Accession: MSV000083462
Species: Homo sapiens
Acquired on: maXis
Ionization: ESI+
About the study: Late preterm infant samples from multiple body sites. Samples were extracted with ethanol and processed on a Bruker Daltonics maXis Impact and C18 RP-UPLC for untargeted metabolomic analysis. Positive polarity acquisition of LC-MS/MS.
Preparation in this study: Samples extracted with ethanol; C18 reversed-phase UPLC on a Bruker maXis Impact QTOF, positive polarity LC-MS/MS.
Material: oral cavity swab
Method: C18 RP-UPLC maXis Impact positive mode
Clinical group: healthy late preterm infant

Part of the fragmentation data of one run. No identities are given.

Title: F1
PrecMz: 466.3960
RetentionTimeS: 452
mass: [71.089, 85.105, 89.063, 90.066, 113.135, 127.152, 133.090, 134.095, 177.117, 178.121, 180.994, 195.129, 239.156, 252.175, 283.184, 431.258]
rel: [111, 239, 999, 41, 54, 54, 935, 59, 234, 42, 63, 83, 75, 55, 134, 97]

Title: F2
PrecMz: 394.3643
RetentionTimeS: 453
mass: [71.089, 85.104, 87.047, 89.063, 95.090, 107.072, 113.136, 133.091, 134.092, 138.040, 139.057, 145.105, 147.044, 147.120, 148.043, 151.100, 177.118, 183.216, 195.129, 196.132, 204.079, 205.018, 207.054, 230.161, 249.047, 252.173, 274.187, 277.100, 293.079, 339.105, 377.339, 391.766]
rel: [121, 380, 65, 999, 58, 64, 106, 928, 70, 122, 55, 130, 93, 47, 53, 284, 127, 50, 871, 51, 54, 76, 86, 176, 104, 65, 57, 82, 55, 48, 172, 53]

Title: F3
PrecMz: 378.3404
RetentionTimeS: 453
mass: [71.089, 85.104, 89.063, 127.153, 133.089, 151.101, 159.121, 177.117, 179.004, 195.128, 196.132, 207.060, 230.160]
rel: [123, 339, 999, 40, 498, 218, 71, 100, 65, 288, 45, 45, 51]

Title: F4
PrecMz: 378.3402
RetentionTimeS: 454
mass: [71.088, 85.104, 89.063, 90.065, 97.107, 99.118, 133.090, 151.101, 177.118, 195.128]
rel: [87, 215, 999, 44, 41, 40, 482, 113, 77, 325]

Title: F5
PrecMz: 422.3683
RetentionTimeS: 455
mass: [71.088, 85.104, 89.062, 133.089, 134.092, 134.988, 152.999, 162.983, 177.118, 179.004, 180.994, 181.997, 195.129, 199.006, 237.061, 239.155, 387.225]
rel: [94, 81, 501, 309, 61, 140, 460, 313, 78, 49, 999, 71, 51, 197, 61, 128, 63]

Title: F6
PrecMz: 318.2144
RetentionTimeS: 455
mass: [100.996, 105.038, 106.040, 119.005, 139.057, 145.022, 148.060, 149.064, 150.068, 161.069, 163.034, 181.044, 182.075, 183.082, 189.049, 205.098, 207.060, 208.062, 215.064, 225.070, 227.112, 233.076, 234.081, 251.088, 252.093, 252.170, 275.192, 277.105, 278.104, 295.112, 296.201, 296.705, 297.209, 301.213, 303.121, 318.215]
rel: [40, 86, 75, 46, 62, 60, 35, 255, 196, 187, 146, 166, 31, 124, 70, 179, 374, 37, 39, 61, 194, 228, 54, 455, 49, 35, 45, 270, 29, 32, 141, 54, 31, 52, 56, 999]

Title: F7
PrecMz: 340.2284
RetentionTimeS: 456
mass: [95.053, 105.036, 106.039, 119.004, 145.022, 161.070, 163.032, 163.079, 181.044, 183.083, 189.049, 196.094, 205.097, 207.059, 225.071, 227.109, 233.075, 249.123, 251.088, 274.188, 275.195, 277.105, 318.213, 321.132, 338.117, 340.230]
rel: [58, 999, 58, 58, 54, 88, 111, 927, 83, 90, 95, 64, 132, 249, 68, 104, 131, 182, 407, 55, 103, 246, 86, 108, 118, 897]

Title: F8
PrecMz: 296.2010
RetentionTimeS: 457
mass: [100.993, 109.102, 119.005, 126.046, 135.054, 137.018, 139.055, 145.020, 148.061, 161.020, 161.070, 163.032, 164.033, 181.045, 183.082, 189.049, 197.019, 204.089, 205.046, 205.095, 207.024, 207.059, 208.067, 215.027, 225.068, 233.075, 234.077, 249.071, 251.088, 274.187, 275.194, 277.104, 278.108, 296.201]
rel: [78, 37, 119, 76, 43, 39, 110, 171, 93, 39, 554, 276, 39, 243, 356, 186, 40, 43, 36, 334, 38, 548, 42, 53, 88, 416, 40, 36, 621, 151, 38, 387, 64, 999]

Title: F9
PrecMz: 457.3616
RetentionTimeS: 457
mass: [95.089, 107.089, 119.089, 125.064, 133.106, 135.121, 138.096, 154.092, 163.153, 175.119, 187.152, 189.169, 190.171, 191.112, 207.180, 208.185, 215.150, 216.150, 229.165, 230.168, 231.181, 232.188, 233.160, 234.166, 243.180, 247.176, 248.177, 283.213, 399.320, 419.344, 437.354, 438.359, 439.365, 455.361, 457.362]
rel: [6, 5, 5, 5, 22, 14, 7, 12, 9, 8, 8, 47, 6, 7, 114, 18, 17, 8, 99, 24, 16, 7, 74, 8, 9, 36, 7, 9, 24, 6, 68, 17, 6, 63, 999]

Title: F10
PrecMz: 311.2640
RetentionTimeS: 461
mass: [95.052, 105.037, 149.063, 311.264]
rel: [53, 666, 999, 713]

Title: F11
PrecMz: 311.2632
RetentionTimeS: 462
mass: [105.037, 121.103, 135.118, 149.064, 311.262]
rel: [362, 60, 41, 999, 516]

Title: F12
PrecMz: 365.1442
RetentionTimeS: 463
mass: [89.061, 243.105, 319.164, 365.145]
rel: [64, 69, 58, 999]

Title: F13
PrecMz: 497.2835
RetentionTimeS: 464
mass: [85.102, 89.063, 103.042, 121.105, 133.090, 134.093, 177.116, 283.182, 293.152, 295.159, 366.156, 367.149, 367.216, 385.152, 395.216, 396.210, 423.210, 441.175, 441.219, 442.223, 443.344, 479.404, 494.309, 494.351, 494.578, 495.315, 495.366, 495.580, 497.284]
rel: [10, 31, 13, 14, 47, 11, 25, 29, 9, 9, 9, 20, 19, 11, 29, 10, 13, 15, 127, 17, 11, 9, 10, 12, 214, 17, 21, 80, 999]

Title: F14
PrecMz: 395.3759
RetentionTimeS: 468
mass: [81.073, 93.072, 95.088, 97.104, 105.072, 107.088, 109.105, 117.073, 119.087, 121.104, 123.119, 131.089, 133.105, 135.120, 137.136, 143.088, 145.105, 146.108, 147.120, 149.137, 157.105, 159.121, 160.123, 161.136, 163.153, 171.120, 173.136, 175.153, 185.139, 189.170, 199.153, 201.167, 213.169, 241.200, 255.217, 395.377]
rel: [249, 88, 257, 86, 289, 284, 219, 126, 132, 158, 139, 297, 512, 158, 101, 124, 999, 133, 559, 140, 296, 956, 93, 225, 68, 100, 260, 82, 100, 73, 238, 84, 214, 111, 94, 709]

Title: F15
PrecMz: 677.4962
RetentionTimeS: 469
mass: [337.112, 338.116, 365.145, 366.148, 675.470, 677.497]
rel: [104, 17, 268, 34, 15, 999]

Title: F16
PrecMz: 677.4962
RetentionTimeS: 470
mass: [337.113, 338.115, 365.144, 366.148, 677.496]
rel: [214, 46, 425, 69, 999]

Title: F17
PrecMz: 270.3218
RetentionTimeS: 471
mass: [71.087, 85.106, 270.322]
rel: [70, 48, 999]

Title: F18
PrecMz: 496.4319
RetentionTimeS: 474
mass: [85.105, 89.062, 133.089, 177.116, 283.183, 479.405, 493.341, 494.352, 494.519, 494.577]
rel: [52, 170, 252, 102, 133, 44, 192, 142, 43, 999]

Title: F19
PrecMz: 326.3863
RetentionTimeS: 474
mass: [184.210, 186.226, 187.230, 326.386]
rel: [21, 197, 22, 999]

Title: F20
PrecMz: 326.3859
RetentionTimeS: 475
mass: [184.211, 186.226, 187.231, 326.386]
rel: [20, 210, 21, 999]

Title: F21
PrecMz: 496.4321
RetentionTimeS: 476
mass: [85.105, 89.062, 133.088, 177.116, 283.182, 477.352, 493.354, 494.364, 494.505, 494.576]
rel: [46, 101, 141, 66, 73, 50, 60, 60, 40, 999]

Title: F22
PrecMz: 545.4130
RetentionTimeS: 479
mass: [175.152, 189.130, 209.121, 233.081, 333.287, 337.111, 338.113, 359.219, 383.302, 389.261, 543.349, 543.401, 545.414]
rel: [5, 5, 6, 5, 10, 43, 15, 5, 5, 7, 8, 13, 999]

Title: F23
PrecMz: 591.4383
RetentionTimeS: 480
mass: [411.371, 412.375, 413.379, 429.380, 589.441]
rel: [999, 308, 50, 42, 263]

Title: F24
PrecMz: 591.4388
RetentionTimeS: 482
mass: [411.372, 412.375, 413.378, 589.442]
rel: [999, 310, 51, 135]

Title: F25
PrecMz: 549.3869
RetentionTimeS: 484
mass: [115.078, 121.105, 133.089, 233.083, 325.223, 337.112, 338.111, 421.224, 546.417, 547.369, 549.388]
rel: [9, 9, 10, 34, 10, 132, 24, 10, 103, 86, 999]

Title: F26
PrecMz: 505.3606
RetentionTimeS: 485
mass: [101.062, 351.186, 377.199, 502.388, 503.331, 503.386, 505.360]
rel: [21, 12, 13, 119, 23, 39, 999]

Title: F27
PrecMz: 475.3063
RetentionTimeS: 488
mass: [251.052, 252.056, 307.116, 308.120, 363.180, 364.184, 419.244]
rel: [742, 102, 999, 175, 766, 183, 71]

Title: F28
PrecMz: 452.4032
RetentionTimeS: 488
mass: [89.062, 99.119, 133.090, 147.116, 149.061, 177.119, 239.156, 271.248, 307.265, 389.346, 417.339, 435.374, 449.311, 450.316]
rel: [341, 94, 326, 84, 97, 118, 158, 75, 87, 177, 91, 178, 999, 474]

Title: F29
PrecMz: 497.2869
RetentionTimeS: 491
mass: [385.152, 441.219, 442.222, 494.577, 495.375, 495.580, 497.286]
rel: [56, 222, 45, 999, 57, 453, 580]

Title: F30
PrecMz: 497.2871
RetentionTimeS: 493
mass: [441.224, 442.225, 494.575, 495.579, 497.283]
rel: [96, 50, 999, 477, 293]

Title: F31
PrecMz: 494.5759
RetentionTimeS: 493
mass: [81.073, 95.088, 133.105, 137.099, 242.287, 251.053, 277.219, 307.115, 363.177, 364.188, 419.240, 441.222, 491.344, 492.346, 494.576]
rel: [20, 18, 18, 18, 17, 39, 35, 44, 90, 23, 20, 52, 29, 17, 999]

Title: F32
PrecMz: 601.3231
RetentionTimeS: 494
mass: [159.022, 177.032, 179.071, 259.039, 315.103, 316.106, 427.194, 443.190, 471.185, 472.188, 499.254, 500.254, 501.268, 527.248, 528.254, 545.259, 546.263, 601.323]
rel: [19, 26, 142, 173, 412, 57, 19, 41, 106, 21, 105, 29, 42, 167, 43, 170, 38, 999]

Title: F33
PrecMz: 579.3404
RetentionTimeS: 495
mass: [152.998, 162.983, 180.994, 199.004, 216.995, 219.010, 235.005, 237.058, 244.990, 263.000, 264.004, 319.064, 375.129, 393.139, 449.203]
rel: [70, 67, 458, 91, 62, 96, 370, 81, 210, 999, 97, 137, 51, 49, 59]

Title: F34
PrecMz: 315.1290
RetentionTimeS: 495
mass: [105.036, 149.063, 150.066]
rel: [347, 999, 115]

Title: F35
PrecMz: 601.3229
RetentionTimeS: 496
mass: [177.032, 179.072, 215.048, 259.040, 315.103, 316.106, 427.193, 443.188, 445.204, 471.185, 472.186, 499.253, 500.255, 501.268, 527.248, 528.251, 545.259, 546.263, 601.323]
rel: [34, 137, 19, 173, 400, 50, 17, 39, 17, 98, 20, 121, 28, 42, 175, 49, 185, 47, 999]

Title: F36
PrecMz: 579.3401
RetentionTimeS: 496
mass: [152.998, 162.983, 180.993, 199.004, 216.994, 219.009, 235.005, 237.057, 244.989, 263.000, 264.004, 281.011, 319.064, 375.128, 393.138, 449.202]
rel: [62, 80, 487, 90, 74, 87, 364, 86, 205, 999, 90, 41, 143, 47, 53, 61]

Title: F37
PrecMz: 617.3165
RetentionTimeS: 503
mass: [167.072, 177.031, 179.070, 195.067, 259.040, 269.141, 275.031, 289.949, 315.102, 316.108, 317.178, 331.100, 331.958, 333.112, 351.144, 389.178, 390.186, 393.977, 413.982, 415.979, 431.118, 455.997, 457.989, 476.004, 477.996, 487.179, 515.253, 540.014, 543.249, 558.025, 561.254, 562.250, 613.934, 614.433, 615.441, 617.315]
rel: [58, 41, 116, 52, 144, 273, 62, 34, 302, 75, 116, 81, 59, 69, 45, 127, 34, 137, 68, 89, 34, 115, 55, 102, 263, 45, 80, 616, 96, 296, 119, 45, 62, 96, 137, 999]

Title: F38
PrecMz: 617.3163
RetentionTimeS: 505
mass: [167.072, 179.071, 195.043, 259.040, 269.142, 275.037, 287.957, 289.952, 315.102, 316.106, 317.179, 331.094, 331.960, 333.114, 337.108, 351.148, 351.965, 389.178, 390.185, 393.977, 413.983, 415.978, 455.994, 457.987, 475.999, 477.995, 487.182, 515.243, 540.015, 543.239, 558.025, 561.255, 613.930, 614.434, 615.431, 617.317]
rel: [52, 118, 32, 167, 233, 82, 34, 34, 388, 30, 89, 48, 66, 59, 34, 31, 61, 130, 40, 165, 83, 85, 96, 40, 136, 262, 38, 41, 649, 65, 260, 123, 93, 58, 120, 999]

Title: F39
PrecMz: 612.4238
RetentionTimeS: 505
mass: [117.092, 157.089, 163.079, 175.140, 177.034, 179.075, 180.989, 267.159, 269.141, 277.218, 283.268, 313.204, 315.101, 317.176, 318.180, 331.101, 331.216, 389.178, 389.259, 447.298, 505.338, 561.255, 609.342, 609.407, 610.356, 610.417, 612.424]
rel: [27, 15, 21, 17, 17, 21, 26, 20, 54, 14, 18, 18, 65, 39, 16, 18, 30, 28, 21, 28, 29, 19, 46, 55, 32, 21, 999]

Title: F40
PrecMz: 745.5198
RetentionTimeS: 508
mass: [184.075, 309.285, 310.286, 311.292, 337.111, 742.511, 743.433, 743.502, 745.520]
rel: [17, 18, 33, 19, 9, 7, 7, 25, 999]
